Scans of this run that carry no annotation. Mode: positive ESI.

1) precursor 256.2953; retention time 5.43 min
> 76.0380 <16>
> 95.0843 <9>
> 161.1325 <7>
> 172.0736 <7>
> 173.1323 <17>
> 180.1792 <7>
> 183.1708 <17>
> 239.2338 <7>
> 253.0081 <8>
> 256.2978 <100>

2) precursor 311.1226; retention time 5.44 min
> 143.0060 <11>
> 146.1068 <13>
> 166.0823 <13>
> 173.0785 <10>
> 199.0678 <8>
> 265.1562 <14>
> 267.1805 <9>
> 274.0992 <17>
> 309.2471 <8>
> 311.1217 <100>

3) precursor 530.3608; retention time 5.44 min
> 99.0405 <16>
> 153.1024 <20>
> 167.1094 <18>
> 202.1185 <21>
> 257.1623 <17>
> 270.1748 <17>
> 275.1280 <17>
> 375.1880 <18>
> 519.3225 <19>
> 530.3680 <100>

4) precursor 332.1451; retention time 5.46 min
> 149.0581 <100>
> 179.0999 <9>
> 206.1038 <7>
> 225.1301 <10>
> 260.1322 <7>
> 287.1962 <20>
> 290.1277 <7>
> 315.1235 <7>
> 330.1694 <9>
> 330.3346 <9>

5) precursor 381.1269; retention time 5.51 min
> 143.0980 <92>
> 193.0931 <52>
> 319.1518 <62>
> 330.2162 <52>
> 332.2207 <62>
> 339.1508 <48>
> 340.1898 <64>
> 341.2136 <100>
> 346.3089 <71>
> 365.2765 <75>

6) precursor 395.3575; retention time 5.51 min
> 133.0982 <21>
> 171.0709 <20>
> 183.1012 <24>
> 205.0912 <21>
> 265.1222 <21>
> 317.2054 <17>
> 355.1841 <25>
> 356.1909 <23>
> 393.1620 <19>
> 395.3615 <100>

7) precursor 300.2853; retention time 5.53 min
> 125.0576 <10>
> 171.1134 <11>
> 173.1322 <9>
> 179.0994 <7>
> 197.1274 <6>
> 211.1473 <15>
> 253.1936 <75>
> 281.1901 <7>
> 282.2761 <8>
> 300.2893 <100>

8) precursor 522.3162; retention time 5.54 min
> 190.1732 <6>
> 192.1299 <6>
> 205.1406 <7>
> 206.1320 <5>
> 347.1749 <6>
> 459.3117 <8>
> 479.2775 <5>
> 481.2908 <100>
> 482.2925 <38>
> 522.3142 <11>

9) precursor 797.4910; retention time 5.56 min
> 321.1872 <35>
> 335.2178 <54>
> 339.1935 <100>
> 340.1946 <37>
> 481.2870 <85>
> 483.2981 <40>
> 486.2453 <30>
> 571.2007 <32>
> 794.5620 <27>
> 797.4869 <39>

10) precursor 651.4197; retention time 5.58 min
> 281.2361 <9>
> 335.2186 <100>
> 336.2171 <16>
> 337.1604 <10>
> 337.2332 <13>
> 357.2076 <10>
> 410.1631 <8>
> 433.2911 <9>
> 649.4013 <9>
> 651.4135 <12>

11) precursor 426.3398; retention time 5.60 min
> 133.0862 <18>
> 159.0568 <24>
> 171.1646 <17>
> 215.1941 <16>
> 321.2553 <18>
> 330.2317 <16>
> 352.7116 <19>
> 409.3140 <100>
> 410.3229 <27>
> 420.7803 <18>

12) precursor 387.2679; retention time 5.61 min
> 103.0725 <24>
> 119.0806 <34>
> 195.1487 <22>
> 219.1415 <22>
> 238.2191 <32>
> 312.2120 <24>
> 358.2841 <29>
> 381.2463 <23>
> 385.7147 <45>
> 387.2642 <100>

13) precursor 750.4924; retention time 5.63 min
> 189.0439 <5>
> 307.1124 <5>
> 454.2007 <4>
> 471.3096 <5>
> 491.2870 <5>
> 491.3887 <5>
> 578.3212 <4>
> 618.4279 <5>
> 748.5373 <9>
> 750.4943 <100>

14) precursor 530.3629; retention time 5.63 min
> 103.0729 <7>
> 187.1072 <9>
> 203.1346 <8>
> 228.1180 <8>
> 258.2500 <7>
> 299.2058 <9>
> 433.4408 <7>
> 453.2902 <7>
> 527.3296 <8>
> 530.3629 <100>

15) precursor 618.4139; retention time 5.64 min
> 186.1905 <14>
> 189.0233 <15>
> 325.2124 <12>
> 357.1959 <19>
> 512.3996 <12>
> 531.1173 <12>
> 539.9999 <14>
> 593.3610 <12>
> 616.4761 <13>
> 618.4155 <100>

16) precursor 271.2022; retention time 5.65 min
> 83.0805 <48>
> 104.0668 <4>
> 189.1335 <29>
> 218.1843 <30>
> 230.1576 <7>
> 251.1887 <18>
> 253.1649 <30>
> 253.2043 <30>
> 271.2045 <100>

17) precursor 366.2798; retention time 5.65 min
> 167.0657 <78>
> 176.1456 <69>
> 179.1261 <100>
> 180.0617 <84>
> 195.8822 <70>
> 283.8068 <86>
> 309.1331 <71>
> 327.2380 <71>
> 346.0691 <74>
> 359.9043 <70>

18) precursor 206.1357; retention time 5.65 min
> 105.0653 <8>
> 145.0867 <10>
> 158.0936 <15>
> 170.1139 <11>
> 188.1198 <1>
> 189.1259 <14>
> 206.1381 <100>

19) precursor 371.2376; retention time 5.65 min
> 193.1029 <94>
> 200.1591 <69>
> 214.1194 <62>
> 241.1708 <71>
> 258.2785 <78>
> 275.2226 <80>
> 326.1898 <81>
> 333.1136 <100>
> 335.2167 <64>
> 351.2491 <70>

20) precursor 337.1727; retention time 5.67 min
> 196.1331 <2>
> 257.2209 <2>
> 273.1906 <3>
> 273.2224 <3>
> 289.2176 <3>
> 300.1987 <4>
> 319.2192 <3>
> 319.2829 <3>
> 335.2204 <6>
> 337.1768 <100>

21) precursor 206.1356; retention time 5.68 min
> 76.0770 <17>
> 170.1122 <9>
> 187.0845 <8>
> 187.1045 <8>
> 188.1241 <11>
> 206.1357 <100>

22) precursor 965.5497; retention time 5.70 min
> 337.1764 <100>
> 338.1795 <17>
> 339.1911 <6>
> 378.2012 <5>
> 651.3643 <19>
> 652.3694 <12>
> 653.3675 <6>

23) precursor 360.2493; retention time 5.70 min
> 157.1171 <59>
> 187.1075 <83>
> 197.1293 <57>
> 243.1350 <50>
> 256.2252 <66>
> 285.2114 <55>
> 315.1987 <100>
> 316.2109 <55>
> 344.2955 <51>
> 360.2495 <90>

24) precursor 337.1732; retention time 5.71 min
> 137.1240 <7>
> 192.1873 <8>
> 215.1799 <8>
> 234.2112 <8>
> 271.2012 <13>
> 273.2148 <8>
> 289.2116 <19>
> 318.2069 <8>
> 335.2098 <11>
> 337.1713 <100>

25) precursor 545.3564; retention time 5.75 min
> 89.0549 <19>
> 96.0105 <16>
> 161.0958 <12>
> 163.1138 <15>
> 208.1309 <13>
> 215.1254 <15>
> 228.1192 <100>
> 341.2086 <18>
> 472.3601 <17>
> 542.3590 <13>

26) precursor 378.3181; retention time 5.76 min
> 145.1199 <100>
> 153.0443 <11>
> 244.0830 <11>
> 260.1791 <12>
> 289.2392 <14>
> 317.2021 <20>
> 339.1872 <30>
> 355.8298 <12>
> 361.2976 <34>
> 362.2942 <15>

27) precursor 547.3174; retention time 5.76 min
> 159.1350 <17>
> 189.1064 <16>
> 228.1179 <89>
> 246.1033 <18>
> 310.1963 <17>
> 430.1941 <16>
> 499.3412 <21>
> 501.3667 <16>
> 545.3618 <100>
> 547.3211 <99>

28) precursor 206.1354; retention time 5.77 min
> 170.1157 <10>
> 178.1189 <7>
> 188.1266 <20>
> 206.1356 <100>

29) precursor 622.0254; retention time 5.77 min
> 133.0838 <9>
> 263.1895 <7>
> 269.9971 <8>
> 304.1977 <8>
> 305.8693 <8>
> 317.2088 <8>
> 339.1873 <10>
> 433.1292 <8>
> 619.3847 <14>
> 622.0273 <100>

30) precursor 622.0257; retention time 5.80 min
> 157.1204 <61>
> 195.1059 <62>
> 268.9543 <66>
> 293.2151 <60>
> 311.9500 <79>
> 333.1193 <61>
> 393.9723 <100>
> 540.0060 <99>
> 568.3329 <81>
> 587.3932 <65>

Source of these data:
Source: Homo sapiens
MS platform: maXis
Preparation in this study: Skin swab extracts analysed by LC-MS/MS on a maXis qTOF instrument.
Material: skin swab extract
Dataset: skin swabs
